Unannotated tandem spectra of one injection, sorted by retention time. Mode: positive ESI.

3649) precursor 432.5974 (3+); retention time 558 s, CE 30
[133.086, 100] [177.112, 54] [102.068, 32] [155.099, 20] [124.081, 18] [221.139, 15] [199.125, 14] [164.105, 13] [146.094, 10] [131.070, 7] [283.176, 6] [134.090, 5] [90.063, 5] [168.107, 5] [243.152, 5] [117.091, 4] [177.614, 4] [239.149, 4]

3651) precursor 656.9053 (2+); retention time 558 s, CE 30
[133.086, 100] [177.112, 44] [221.139, 22] [243.152, 12] [102.067, 11] [207.639, 9] [229.652, 9] [251.665, 9] [131.070, 8] [199.125, 8] [117.091, 7] [656.909, 6] [103.039, 6] [175.097, 6] [265.165, 5] [124.081, 5] [134.089, 5] [273.678, 5]

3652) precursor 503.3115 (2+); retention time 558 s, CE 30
[89.060, 100] [73.029, 89] [133.086, 57] [177.112, 22] [87.044, 18] [480.801, 15] [117.055, 14] [80.055, 12] [221.138, 12] [102.067, 9] [86.060, 8] [472.289, 8] [494.799, 7] [124.081, 7] [503.311, 7] [251.665, 7] [229.651, 7] [481.305, 6]

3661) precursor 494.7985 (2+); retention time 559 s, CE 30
[73.029, 100] [89.060, 93] [133.086, 55] [177.112, 25] [117.055, 19] [221.139, 16] [87.044, 15] [80.055, 7] [102.068, 7] [199.125, 7] [205.107, 6] [472.288, 5] [243.152, 4] [124.081, 4] [265.164, 4] [155.099, 4] [221.639, 4] [229.652, 4]

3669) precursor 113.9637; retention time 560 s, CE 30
[68.075, 100] [97.425, 58] [75.279, 16] [89.548, 13]

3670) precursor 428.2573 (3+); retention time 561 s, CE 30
[89.060, 100] [133.086, 91] [177.112, 47] [103.039, 45] [102.068, 25] [221.139, 23] [199.125, 19] [124.081, 15] [131.070, 14] [155.099, 9] [206.116, 8] [109.057, 8] [175.097, 8] [243.152, 7] [146.094, 6] [283.175, 6] [228.128, 6] [129.055, 5]

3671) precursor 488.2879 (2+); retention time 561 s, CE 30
[89.060, 100] [73.029, 77] [87.044, 69] [133.086, 61] [117.055, 46] [103.039, 41] [177.112, 20] [67.991, 19] [131.071, 13] [465.778, 12] [221.139, 11] [488.294, 11] [97.423, 8] [175.096, 6] [90.063, 6] [147.065, 6] [457.268, 6] [102.068, 6]

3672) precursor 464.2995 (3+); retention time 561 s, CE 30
[133.086, 100] [177.112, 49] [221.139, 31] [102.068, 22] [199.126, 20] [124.081, 15] [243.152, 13] [155.099, 11] [229.652, 9] [251.666, 8] [453.285, 8] [452.950, 8] [265.165, 8] [131.070, 7] [146.094, 6] [207.639, 6] [438.274, 5] [164.105, 5]

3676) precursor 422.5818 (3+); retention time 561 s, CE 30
[89.060, 100] [133.086, 87] [177.112, 46] [103.039, 41] [102.068, 30] [221.139, 17] [124.081, 16] [199.125, 15] [155.100, 12] [131.071, 9] [283.176, 7] [146.094, 7] [103.075, 6] [164.105, 6] [243.151, 5] [134.089, 5] [175.096, 4] [199.627, 4]

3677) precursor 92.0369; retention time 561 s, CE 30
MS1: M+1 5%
[68.014, 100] [68.010, 90] [89.002, 88] [52.019, 60]

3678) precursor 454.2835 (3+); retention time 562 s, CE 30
[133.086, 100] [103.039, 50] [177.112, 42] [221.139, 27] [437.263, 23] [436.929, 22] [199.126, 17] [131.070, 16] [102.068, 15] [124.081, 13] [147.065, 12] [153.083, 11] [175.097, 10] [442.937, 9] [243.151, 9] [129.054, 9] [191.091, 8] [109.057, 8]

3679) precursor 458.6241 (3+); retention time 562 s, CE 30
[133.086, 100] [177.112, 45] [221.139, 25] [199.125, 20] [102.068, 19] [124.081, 11] [243.152, 11] [155.099, 10] [283.175, 8] [229.651, 7] [251.665, 7] [665.423, 6] [131.071, 6] [265.164, 6] [164.104, 6] [117.091, 5] [656.905, 5] [134.090, 5]

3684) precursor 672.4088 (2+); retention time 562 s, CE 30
[133.086, 100] [103.039, 92] [672.410, 87] [177.112, 38] [654.891, 35] [655.391, 24] [147.065, 22] [663.895, 20] [131.070, 19] [221.139, 17] [102.068, 13] [229.652, 13] [273.678, 12] [251.665, 12] [191.092, 12] [655.893, 9] [117.091, 9] [207.639, 8]

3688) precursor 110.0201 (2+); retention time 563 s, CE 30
[69.567, 100] [86.114, 37] [53.299, 36] [163.864, 35] [95.034, 35] [220.033, 35] [78.842, 34] [72.547, 33] [80.464, 32] [57.765, 30] [73.488, 29]

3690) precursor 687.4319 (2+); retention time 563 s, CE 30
[133.086, 100] [687.433, 56] [177.112, 46] [678.920, 43] [679.421, 25] [221.139, 16] [229.652, 13] [102.068, 13] [251.665, 12] [273.678, 10] [124.081, 8] [243.152, 8] [131.070, 7] [117.091, 7] [670.409, 7] [199.125, 6] [155.099, 6] [265.165, 6]

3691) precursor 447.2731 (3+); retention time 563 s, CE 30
[133.086, 100] [177.112, 53] [102.068, 34] [124.081, 19] [199.125, 19] [155.099, 18] [221.139, 14] [146.094, 10] [164.105, 8] [131.070, 6] [283.176, 6] [134.089, 5] [111.073, 5] [168.107, 4] [177.614, 4] [117.091, 4] [239.149, 3] [153.600, 3]

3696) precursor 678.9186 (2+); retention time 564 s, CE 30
[133.086, 100] [177.112, 41] [221.139, 22] [251.665, 12] [229.652, 12] [243.152, 10] [199.125, 10] [102.068, 9] [207.639, 7] [131.070, 7] [117.091, 6] [124.081, 6] [155.099, 6] [265.165, 5] [283.175, 5] [273.678, 5] [175.097, 5] [678.917, 5]

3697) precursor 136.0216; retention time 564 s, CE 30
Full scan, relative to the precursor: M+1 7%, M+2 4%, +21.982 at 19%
[136.022, 100] [105.611, 21] [111.008, 21] [70.612, 19] [84.446, 18] [55.437, 18] [110.540, 18] [105.486, 17] [105.342, 17] [87.117, 16]

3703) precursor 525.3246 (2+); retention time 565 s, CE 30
[89.060, 100] [73.029, 95] [133.086, 57] [177.112, 21] [87.044, 20] [117.055, 16] [516.812, 13] [502.814, 12] [221.139, 12] [102.068, 10] [80.055, 8] [503.316, 7] [494.300, 7] [525.328, 7] [243.152, 7] [251.664, 6] [205.107, 6] [229.653, 5]

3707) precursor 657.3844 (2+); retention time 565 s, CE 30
[103.039, 100] [133.086, 83] [657.389, 54] [177.112, 32] [147.065, 16] [648.873, 15] [131.070, 15] [221.139, 12] [191.091, 10] [639.866, 10] [102.068, 8] [649.377, 8] [236.641, 8] [117.091, 8] [235.117, 7] [175.096, 7] [199.126, 6] [280.669, 6]

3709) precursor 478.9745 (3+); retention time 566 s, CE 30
[133.086, 100] [177.112, 56] [221.139, 35] [199.125, 20] [102.068, 18] [243.152, 14] [124.081, 14] [155.099, 13] [265.166, 10] [207.639, 9] [229.651, 9] [452.951, 9] [251.665, 8] [467.956, 8] [131.070, 8] [467.624, 8] [164.105, 7] [146.094, 7]

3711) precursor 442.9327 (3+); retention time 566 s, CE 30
[133.086, 100] [103.039, 54] [177.112, 46] [102.068, 26] [221.139, 22] [199.125, 17] [124.081, 16] [131.070, 14] [155.099, 13] [146.094, 8] [129.054, 8] [243.152, 8] [175.097, 7] [164.104, 7] [147.065, 7] [109.057, 7] [168.107, 6] [103.075, 6]

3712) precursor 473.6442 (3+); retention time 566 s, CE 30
[133.086, 100] [177.112, 49] [221.138, 23] [102.068, 20] [199.125, 16] [124.081, 11] [679.418, 11] [678.922, 10] [243.151, 10] [229.652, 10] [155.099, 10] [687.936, 10] [687.435, 9] [251.664, 8] [265.164, 7] [131.070, 7] [103.039, 7] [117.091, 5]

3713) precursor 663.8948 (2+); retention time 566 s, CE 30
[133.086, 100] [103.039, 80] [177.112, 41] [221.139, 17] [131.070, 13] [147.066, 10] [229.652, 9] [117.091, 8] [199.126, 8] [175.096, 8] [251.665, 7] [207.638, 7] [102.067, 6] [191.091, 6] [235.118, 6] [236.641, 6] [243.152, 5] [283.175, 5]

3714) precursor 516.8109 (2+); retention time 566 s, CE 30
[73.029, 100] [89.060, 99] [133.086, 60] [177.112, 23] [87.044, 22] [117.055, 20] [221.139, 13] [199.125, 9] [205.107, 8] [80.055, 7] [102.068, 7] [229.652, 5] [131.070, 5] [117.091, 4] [243.650, 4] [124.080, 4] [73.065, 4] [243.152, 4]

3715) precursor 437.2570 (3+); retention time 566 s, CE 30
[133.086, 100] [177.112, 53] [103.039, 47] [102.067, 29] [124.081, 23] [221.138, 21] [155.099, 18] [131.070, 13] [199.125, 13] [146.094, 12] [117.091, 9] [168.107, 8] [129.055, 8] [164.105, 7] [103.075, 7] [109.057, 7] [175.097, 6] [283.176, 5]

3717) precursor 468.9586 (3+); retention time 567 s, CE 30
[133.086, 100] [103.039, 58] [177.112, 53] [221.139, 27] [451.605, 25] [102.068, 18] [131.070, 18] [124.081, 16] [199.125, 15] [451.939, 15] [147.065, 12] [175.097, 12] [229.652, 12] [109.057, 11] [153.084, 11] [344.170, 11] [155.099, 10] [243.151, 10]

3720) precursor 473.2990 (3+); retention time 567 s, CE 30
[133.086, 100] [177.112, 54] [221.139, 31] [102.068, 21] [199.125, 18] [243.152, 14] [124.081, 13] [155.099, 12] [265.164, 9] [229.652, 7] [131.070, 7] [117.091, 6] [146.094, 6] [207.639, 6] [134.089, 6] [283.175, 6] [251.665, 5] [679.411, 5]

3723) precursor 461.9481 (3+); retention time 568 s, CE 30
[133.086, 100] [177.112, 51] [102.068, 28] [124.081, 20] [155.099, 19] [221.138, 18] [199.125, 16] [146.094, 10] [164.104, 8] [131.070, 7] [283.175, 6] [168.107, 5] [243.151, 5] [199.627, 5] [134.089, 4] [155.600, 4] [111.073, 4] [175.097, 4]

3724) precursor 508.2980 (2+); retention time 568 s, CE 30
[89.060, 100] [133.086, 61] [73.029, 49] [87.044, 46] [177.112, 32] [117.055, 32] [97.425, 15] [102.067, 14] [199.125, 13] [221.138, 13] [80.055, 9] [243.152, 9] [131.071, 6] [155.099, 6] [117.091, 5] [265.165, 4] [146.094, 4] [103.039, 4]

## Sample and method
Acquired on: Thermo Scientific Q Exactive Plus
